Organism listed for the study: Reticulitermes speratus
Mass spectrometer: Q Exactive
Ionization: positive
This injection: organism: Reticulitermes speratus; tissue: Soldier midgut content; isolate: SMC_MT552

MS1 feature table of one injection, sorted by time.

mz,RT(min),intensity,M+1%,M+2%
403.0015,36.38,2.9e4,-,-
274.9386,36.38,2.5e4,-,-
792.5728,36.41,4.3e4,-,-
805.5796,36.41,3.1e4,-,-
589.4808,36.44,9.4e4,-,-
710.5937,36.44,6.9e4,60,-
780.5521,36.44,5.6e4,53,-
916.7396,36.44,3.8e4,92,-
818.6042,36.44,3.6e4,49,-
304.1935,36.44,2.3e4,-,-
548.5042,36.49,4.2e4,-,-
388.8572,36.49,2.6e4,-,-
563.4652,36.52,9.5e4,42,-
784.5845,36.52,8.6e4,60,-
360.9906,36.52,7.0e4,-,-
731.5228,36.52,4.1e4,-,-
528.4992,36.52,3.6e4,-,-
322.8682,36.52,3.2e4,-,-
304.3065,36.52,2.6e4,-,-
822.6381,36.52,2.5e4,-,-
333.9743,36.52,2.1e4,-,-
800.5576,36.56,5.0e4,53,-
726.5402,36.56,4.0e4,-,-
789.5007,36.56,2.7e4,-,-
220.9346,36.59,6.6e4,-,-
772.5240,36.59,4.7e4,-,-
338.0089,36.59,2.7e4,-,-
643.4706,36.62,3.4e4,57,-
782.5685,36.62,3.2e4,-,-
277.9099,36.62,2.2e4,-,-
781.6204,36.65,5.3e4,47,-
794.6033,36.65,4.5e4,-,-
622.5412,36.65,4.0e4,-,-
589.5358,36.65,2.7e4,-,-
604.5079,36.68,9.2e4,35,-
798.6315,36.68,8.5e4,52,-
596.5614,36.68,8.1e4,36,-
796.5263,36.68,6.9e4,36,-
795.6072,36.68,3.7e4,-,-
634.5175,36.68,3.5e4,-,-
548.5407,36.68,3.0e4,-,-
618.5439,36.68,3.0e4,-,-
651.4383,36.72,1.0e5,51,-
927.6385,36.72,7.7e4,32,-
613.4805,36.72,5.0e4,-,-
943.6134,36.72,4.8e4,-,-
332.2795,36.72,4.1e4,-,-
414.2868,36.72,3.9e4,-,-
409.2032,36.72,3.2e4,-,-
714.5891,36.72,3.1e4,-,-
293.8839,36.72,2.5e4,-,-
888.5437,36.76,1.0e5,62,94
956.5314,36.76,4.8e4,-,-
835.5732,36.76,3.6e4,-,-
297.0823,36.76,3.5e4,-,-
285.2423,36.76,3.4e4,-,-
238.0637,36.76,3.3e4,-,-
740.4657,36.76,3.1e4,-,-
422.2901,36.76,2.8e4,-,-
917.5731,36.76,2.5e4,-,-
313.1433,36.76,2.5e4,-,-
894.5616,36.79,1.2e5,-,-
895.5695,36.79,1.2e5,23,-
926.4991,36.79,9.8e4,52,-
818.5867,36.79,9.7e4,54,-
940.5564,36.79,8.3e4,46,-
868.5573,36.79,7.6e4,-,-
887.5413,36.79,6.4e4,-,-
908.5714,36.79,5.7e4,69,-
884.5326,36.79,4.0e4,-,-
792.5587,36.79,3.7e4,-,-
808.5893,36.79,3.6e4,-,-
788.3861,36.79,3.6e4,-,-
924.5415,36.79,3.5e4,-,-
624.5196,36.79,3.2e4,-,-
222.1125,36.79,2.9e4,-,-
337.1961,36.79,2.6e4,-,-
339.2891,36.79,2.2e4,-,-
378.0200,36.79,2.2e4,-,-
287.0891,36.79,2.1e4,-,-
413.7854,36.83,7.9e4,-,-
549.4881,36.83,6.3e4,-,-
928.7044,36.83,4.9e4,-,-
771.6383,36.83,4.4e4,-,-
660.5568,36.83,3.8e4,-,-
885.5358,36.83,3.7e4,-,-
246.1700,36.83,3.4e4,-,-
401.7639,36.83,3.1e4,-,-
565.3634,36.83,2.7e4,-,-
772.5847,36.83,2.4e4,-,-
262.1651,36.83,2.3e4,-,-
361.9128,36.83,2.2e4,-,-
876.5914,36.83,2.2e4,-,-
948.6997,36.86,1.1e5,53,-
304.2299,36.86,5.9e4,-,-
953.6549,36.86,5.8e4,-,-
318.2276,36.86,2.5e4,-,-
840.6579,36.90,1.3e5,-,-
772.5241,36.90,1.1e5,40,-
736.6094,36.90,8.3e4,40,-
